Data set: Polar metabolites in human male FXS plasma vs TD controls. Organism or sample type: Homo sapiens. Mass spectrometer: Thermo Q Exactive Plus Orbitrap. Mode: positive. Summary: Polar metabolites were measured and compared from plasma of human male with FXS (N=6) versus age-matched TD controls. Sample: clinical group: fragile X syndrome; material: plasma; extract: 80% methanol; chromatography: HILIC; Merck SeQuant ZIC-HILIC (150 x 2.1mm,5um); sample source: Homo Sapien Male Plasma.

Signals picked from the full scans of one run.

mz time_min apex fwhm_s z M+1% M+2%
165.113 5.14 2.2e5 162 - - -
133.076 5.14 9.4e4 26 - - -
208.108 5.14 8.8e4 20 - - -
217.118 5.14 8.5e4 13 - - -
120.102 5.17 2.2e5 19 - - -
223.165 5.17 1.5e5 26 - - -
200.176 5.17 1.4e5 10 - - -
178.133 5.17 1.3e5 63 - - -
194.129 5.17 1.1e5 26 - - -
193.097 5.17 1.0e5 165 - - -
114.128 5.17 9.5e4 30 - - -
108.081 5.17 6.9e4 6 - - -
268.186 5.17 6.9e4 21 - - -
192.113 5.19 9.9e4 26 - - -
94.065 5.24 2.9e5 18 - - -
129.139 5.24 1.6e5 20 - - -
136.075 5.24 1.5e5 14 - - -
165.062 5.26 1.7e5 17 - - -
262.164 5.29 4.3e5 23 - - -
192.065 5.29 4.2e5 13 - - -
314.207 5.29 2.5e5 14 - - -
216.170 5.29 1.7e5 18 - - -
184.068 5.29 1.4e5 11 - - -
327.150 5.29 1.3e5 10 - - -
269.124 5.33 4.4e5 14 - - -
91.029 5.33 2.3e5 205 - - -
173.128 5.33 2.1e5 43 - - -
232.063 5.33 1.7e5 11 - - -
221.092 5.36 2.4e5 23 - - -
98.097 5.38 4.2e5 18 - - -
229.191 5.38 2.8e5 9 - - -
168.149 5.38 1.6e5 10 - - -
202.155 5.41 3.2e5 18 - - -
212.089 5.41 1.2e5 7 - - -
187.071 5.43 2.2e5 21 - - -
183.061 5.43 2.0e5 16 - - -
245.149 5.43 1.4e5 13 - - -
199.107 5.43 1.3e5 9 - - -
227.100 5.43 1.3e5 9 - - -
176.066 5.45 2.7e5 28 - - -
